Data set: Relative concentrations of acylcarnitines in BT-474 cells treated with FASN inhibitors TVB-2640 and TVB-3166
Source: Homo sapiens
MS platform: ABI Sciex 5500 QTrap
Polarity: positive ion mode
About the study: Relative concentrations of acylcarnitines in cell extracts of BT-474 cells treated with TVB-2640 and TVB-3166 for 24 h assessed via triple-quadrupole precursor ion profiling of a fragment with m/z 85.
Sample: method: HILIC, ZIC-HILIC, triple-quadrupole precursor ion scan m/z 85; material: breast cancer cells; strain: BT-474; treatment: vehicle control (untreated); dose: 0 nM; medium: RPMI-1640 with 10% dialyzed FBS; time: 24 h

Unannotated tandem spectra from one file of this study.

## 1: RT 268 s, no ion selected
ion at 204.4, 100; ion at 262.4, 100; ion at 203.9, 75; ion at 206.3, 63; ion at 248.0, 63; ion at 259.4, 63; ion at 245.5, 50; ion at 248.4, 50; ion at 186.3, 38; ion at 193.3, 38; ion at 228.5, 38; ion at 258.2, 38; ion at 262.0, 38; ion at 262.2, 38; ion at 289.9, 38; ion at 294.9, 38; ion at 295.3, 38; ion at 338.3, 38

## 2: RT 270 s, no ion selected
ion at 261.9, 100; ion at 204.2, 67; ion at 203.8, 56; ion at 241.1, 56; ion at 228.0, 44; ion at 273.9, 44; ion at 213.0, 33; ion at 223.0, 33; ion at 234.0, 33; ion at 262.3, 33; ion at 264.1, 33; ion at 267.1, 33; ion at 271.9, 33; ion at 280.5, 33; ion at 290.1, 33; ion at 292.0, 33; ion at 317.5, 33; ion at 338.2, 33

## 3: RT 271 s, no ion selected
ion at 262.0, 100; ion at 248.1, 62; ion at 244.0, 50; ion at 280.1, 50; ion at 194.4, 38; ion at 204.1, 38; ion at 205.0, 38; ion at 223.3, 38; ion at 230.1, 38; ion at 234.3, 38; ion at 251.8, 38; ion at 322.4, 38; ion at 325.3, 38; ion at 338.3, 38; ion at 356.6, 38; ion at 367.0, 38; ion at 185.2, 25; ion at 187.2, 25

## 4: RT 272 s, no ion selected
ion at 204.1, 100; ion at 205.9, 83; ion at 262.2, 83; ion at 204.4, 67; ion at 263.5, 67; ion at 334.4, 67; ion at 186.4, 50; ion at 198.9, 50; ion at 200.1, 50; ion at 202.3, 50; ion at 203.8, 50; ion at 244.3, 50; ion at 245.4, 50; ion at 247.0, 50; ion at 261.9, 50; ion at 280.8, 50; ion at 282.0, 50; ion at 292.0, 50

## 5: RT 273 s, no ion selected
ion at 262.2, 100; ion at 206.2, 17; ion at 219.7, 17; ion at 262.0, 14; ion at 399.2, 14; ion at 201.3, 11; ion at 228.2, 11; ion at 292.1, 11; ion at 218.1, 8; ion at 241.9, 8; ion at 306.0, 8; ion at 393.8, 8; ion at 189.1, 6; ion at 202.2, 6; ion at 203.9, 6; ion at 204.1, 6; ion at 204.8, 6; ion at 205.3, 6

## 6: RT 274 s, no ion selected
ion at 204.2, 100; ion at 204.0, 86; ion at 213.0, 71; ion at 222.2, 71; ion at 256.2, 71; ion at 262.0, 71; ion at 248.2, 57; ion at 311.4, 57; ion at 187.1, 43; ion at 193.4, 43; ion at 200.1, 43; ion at 204.8, 43; ion at 205.0, 43; ion at 229.0, 43; ion at 244.2, 43; ion at 269.1, 43; ion at 196.2, 29; ion at 197.9, 29

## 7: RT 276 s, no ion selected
ion at 205.3, 100; ion at 262.4, 100; ion at 191.2, 80; ion at 226.9, 80; ion at 238.5, 80; ion at 267.1, 80; ion at 359.8, 80; ion at 421.1, 80; ion at 204.0, 60; ion at 204.2, 60; ion at 222.4, 60; ion at 222.9, 60; ion at 224.4, 60; ion at 228.4, 60; ion at 261.4, 60; ion at 261.9, 60; ion at 262.1, 60; ion at 289.8, 60

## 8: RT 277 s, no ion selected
ion at 262.4, 100; ion at 261.9, 86; ion at 204.1, 71; ion at 205.1, 71; ion at 260.0, 71; ion at 262.2, 71; ion at 199.1, 43; ion at 204.8, 43; ion at 205.3, 43; ion at 211.0, 43; ion at 213.0, 43; ion at 242.2, 43; ion at 242.4, 43; ion at 274.3, 43; ion at 280.2, 43; ion at 330.2, 43; ion at 185.3, 29; ion at 186.1, 29

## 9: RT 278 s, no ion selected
ion at 262.2, 100; ion at 261.9, 64; ion at 204.2, 36; ion at 204.7, 29; ion at 205.1, 29; ion at 222.1, 29; ion at 230.7, 29; ion at 190.9, 21; ion at 204.4, 21; ion at 205.3, 21; ion at 206.4, 21; ion at 211.1, 21; ion at 211.4, 21; ion at 217.4, 21; ion at 223.8, 21; ion at 224.1, 21; ion at 244.3, 21; ion at 290.9, 21

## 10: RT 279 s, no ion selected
ion at 290.8, 100; ion at 262.0, 78; ion at 262.2, 78; ion at 202.4, 67; ion at 204.3, 56; ion at 259.3, 56; ion at 190.0, 44; ion at 204.1, 44; ion at 233.3, 44; ion at 292.3, 44; ion at 338.0, 44; ion at 195.0, 33; ion at 204.8, 33; ion at 205.5, 33; ion at 207.9, 33; ion at 214.3, 33; ion at 246.4, 33; ion at 263.1, 33

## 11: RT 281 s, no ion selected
ion at 262.0, 100; ion at 262.4, 100; ion at 222.3, 75; ion at 231.7, 62; ion at 204.9, 50; ion at 205.3, 50; ion at 261.8, 50; ion at 292.0, 50; ion at 190.4, 38; ion at 204.2, 38; ion at 204.6, 38; ion at 207.4, 38; ion at 214.1, 38; ion at 235.3, 38; ion at 240.0, 38; ion at 242.2, 38; ion at 246.4, 38; ion at 266.9, 38

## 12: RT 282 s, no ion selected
ion at 261.9, 100; ion at 262.4, 86; ion at 262.1, 71; ion at 204.0, 57; ion at 213.5, 57; ion at 276.4, 57; ion at 419.6, 57; ion at 194.3, 43; ion at 218.2, 43; ion at 224.2, 43; ion at 228.1, 43; ion at 258.0, 43; ion at 259.2, 43; ion at 269.2, 43; ion at 292.2, 43; ion at 322.1, 43; ion at 327.5, 43; ion at 192.9, 29

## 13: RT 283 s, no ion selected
ion at 262.2, 100; ion at 262.5, 100; ion at 261.9, 88; ion at 204.2, 62; ion at 205.3, 62; ion at 217.1, 62; ion at 223.5, 50; ion at 310.0, 50; ion at 392.1, 50; ion at 203.9, 38; ion at 205.8, 38; ion at 211.8, 38; ion at 212.1, 38; ion at 258.2, 38; ion at 290.1, 38; ion at 291.8, 38; ion at 321.1, 38; ion at 194.4, 25

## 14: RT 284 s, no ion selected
ion at 292.3, 100; ion at 262.2, 82; ion at 261.9, 73; ion at 204.9, 55; ion at 205.3, 55; ion at 228.3, 45; ion at 274.0, 45; ion at 291.9, 45; ion at 194.2, 36; ion at 203.9, 36; ion at 205.1, 36; ion at 222.1, 36; ion at 248.3, 36; ion at 187.8, 27; ion at 213.1, 27; ion at 216.2, 27; ion at 221.8, 27; ion at 235.4, 27

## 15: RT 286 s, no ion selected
ion at 262.1, 100; ion at 292.0, 89; ion at 205.0, 67; ion at 252.1, 56; ion at 262.4, 56; ion at 203.9, 44; ion at 204.5, 44; ion at 244.5, 44; ion at 328.7, 44; ion at 201.9, 33; ion at 205.8, 33; ion at 209.8, 33; ion at 222.9, 33; ion at 234.2, 33; ion at 241.9, 33; ion at 277.4, 33; ion at 279.5, 33; ion at 288.4, 33

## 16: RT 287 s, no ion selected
ion at 262.0, 100; ion at 262.3, 89; ion at 204.0, 78; ion at 232.3, 56; ion at 280.0, 56; ion at 280.2, 56; ion at 220.9, 44; ion at 258.3, 44; ion at 305.9, 44; ion at 376.2, 44; ion at 189.8, 33; ion at 205.0, 33; ion at 211.5, 33; ion at 213.0, 33; ion at 222.3, 33; ion at 261.8, 33; ion at 264.3, 33; ion at 266.0, 33

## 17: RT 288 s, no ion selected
ion at 262.3, 100; ion at 278.1, 60; ion at 292.3, 60; ion at 262.0, 50; ion at 263.0, 50; ion at 276.4, 50; ion at 203.9, 40; ion at 205.3, 40; ion at 258.2, 40; ion at 276.2, 40; ion at 290.8, 40; ion at 202.4, 30; ion at 223.1, 30; ion at 223.4, 30; ion at 257.2, 30; ion at 258.0, 30; ion at 265.8, 30; ion at 273.9, 30

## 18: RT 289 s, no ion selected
ion at 262.1, 100; ion at 292.3, 100; ion at 258.2, 56; ion at 261.8, 56; ion at 262.3, 56; ion at 188.1, 44; ion at 213.2, 44; ion at 230.1, 44; ion at 239.3, 44; ion at 291.0, 44; ion at 189.0, 33; ion at 201.0, 33; ion at 201.8, 33; ion at 205.4, 33; ion at 212.1, 33; ion at 218.3, 33; ion at 227.3, 33; ion at 244.1, 33

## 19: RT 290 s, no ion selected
ion at 205.2, 100; ion at 262.0, 60; ion at 262.1, 60; ion at 292.4, 40; ion at 262.4, 33; ion at 291.9, 33; ion at 202.5, 27; ion at 204.0, 27; ion at 204.3, 27; ion at 204.8, 27; ion at 224.5, 27; ion at 229.9, 27; ion at 259.7, 27; ion at 260.0, 27; ion at 316.0, 27; ion at 358.2, 27; ion at 199.6, 20; ion at 202.1, 20

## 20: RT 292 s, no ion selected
ion at 262.0, 100; ion at 292.2, 100; ion at 262.3, 54; ion at 202.2, 46; ion at 204.3, 46; ion at 258.2, 38; ion at 279.8, 31; ion at 291.3, 31; ion at 291.9, 31; ion at 375.9, 31; ion at 195.6, 23; ion at 203.3, 23; ion at 204.8, 23; ion at 212.9, 23; ion at 214.9, 23; ion at 215.3, 23; ion at 246.1, 23; ion at 262.5, 23

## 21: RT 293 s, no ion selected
ion at 262.2, 100; ion at 262.0, 64; ion at 292.3, 64; ion at 292.0, 43; ion at 230.4, 36; ion at 255.4, 36; ion at 281.2, 36; ion at 359.9, 36; ion at 204.2, 29; ion at 205.3, 29; ion at 206.0, 29; ion at 230.1, 29; ion at 246.4, 29; ion at 259.9, 29; ion at 260.1, 29; ion at 263.2, 29; ion at 274.0, 29; ion at 291.3, 29

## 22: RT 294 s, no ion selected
ion at 292.3, 100; ion at 261.9, 73; ion at 292.1, 60; ion at 262.3, 47; ion at 291.8, 40; ion at 204.0, 33; ion at 205.5, 33; ion at 230.0, 33; ion at 205.3, 27; ion at 230.5, 27; ion at 193.2, 20; ion at 205.0, 20; ion at 212.2, 20; ion at 214.4, 20; ion at 218.2, 20; ion at 224.2, 20; ion at 228.2, 20; ion at 230.3, 20

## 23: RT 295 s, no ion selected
ion at 261.8, 100; ion at 262.0, 67; ion at 228.2, 58; ion at 230.1, 58; ion at 230.5, 50; ion at 292.2, 50; ion at 212.8, 42; ion at 262.3, 42; ion at 291.1, 42; ion at 292.4, 42; ion at 200.8, 33; ion at 203.8, 33; ion at 204.7, 33; ion at 213.3, 33; ion at 217.4, 33; ion at 221.1, 33; ion at 230.3, 33; ion at 230.7, 33

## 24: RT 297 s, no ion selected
ion at 262.3, 100; ion at 262.0, 82; ion at 258.2, 47; ion at 230.5, 41; ion at 261.8, 41; ion at 292.1, 41; ion at 224.1, 29; ion at 230.2, 29; ion at 232.4, 29; ion at 291.3, 29; ion at 204.3, 24; ion at 232.2, 24; ion at 203.9, 18; ion at 207.1, 18; ion at 209.5, 18; ion at 212.8, 18; ion at 213.0, 18; ion at 222.0, 18

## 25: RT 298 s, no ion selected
ion at 262.3, 100; ion at 230.1, 88; ion at 261.9, 88; ion at 292.2, 75; ion at 280.0, 62; ion at 204.4, 50; ion at 213.2, 50; ion at 223.5, 50; ion at 260.3, 50; ion at 263.3, 50; ion at 196.9, 38; ion at 201.8, 38; ion at 213.0, 38; ion at 230.5, 38; ion at 258.2, 38; ion at 259.4, 38; ion at 279.6, 38; ion at 292.0, 38

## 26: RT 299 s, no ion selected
ion at 230.2, 100; ion at 262.0, 62; ion at 277.8, 46; ion at 230.6, 38; ion at 232.2, 38; ion at 280.2, 38; ion at 251.9, 31; ion at 260.4, 31; ion at 262.4, 31; ion at 266.0, 31; ion at 278.0, 31; ion at 279.2, 31; ion at 280.4, 31; ion at 304.0, 31; ion at 390.8, 31; ion at 204.4, 23; ion at 213.2, 23; ion at 223.8, 23

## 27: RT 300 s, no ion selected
ion at 277.9, 100; ion at 230.3, 63; ion at 262.3, 63; ion at 262.1, 53; ion at 229.8, 32; ion at 260.2, 32; ion at 187.4, 26; ion at 213.2, 26; ion at 230.1, 26; ion at 261.8, 26; ion at 242.0, 21; ion at 265.2, 21; ion at 278.1, 21; ion at 280.0, 21; ion at 193.1, 16; ion at 210.0, 16; ion at 221.1, 16; ion at 255.3, 16

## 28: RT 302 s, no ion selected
ion at 230.3, 100; ion at 262.1, 69; ion at 230.0, 63; ion at 202.1, 38; ion at 190.0, 25; ion at 252.2, 25; ion at 257.9, 25; ion at 278.3, 25; ion at 281.1, 25; ion at 205.9, 19; ion at 206.5, 19; ion at 215.2, 19; ion at 261.2, 19; ion at 271.6, 19; ion at 278.0, 19; ion at 279.2, 19; ion at 280.1, 19; ion at 194.1, 12

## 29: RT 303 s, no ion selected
ion at 230.4, 100; ion at 230.2, 71; ion at 204.4, 48; ion at 262.0, 48; ion at 262.4, 48; ion at 230.1, 43; ion at 213.1, 33; ion at 278.3, 29; ion at 192.1, 19; ion at 195.4, 19; ion at 203.9, 19; ion at 204.2, 19; ion at 231.4, 19; ion at 250.9, 19; ion at 261.8, 19; ion at 280.3, 19; ion at 326.3, 19; ion at 192.7, 14

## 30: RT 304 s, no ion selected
ion at 230.4, 100; ion at 230.1, 67; ion at 262.1, 46; ion at 203.9, 17; ion at 231.1, 17; ion at 268.8, 17; ion at 279.2, 17; ion at 188.4, 12; ion at 190.2, 12; ion at 213.0, 12; ion at 225.9, 12; ion at 232.9, 12; ion at 235.2, 12; ion at 242.2, 12; ion at 260.2, 12; ion at 292.5, 12; ion at 322.0, 12; ion at 350.2, 12
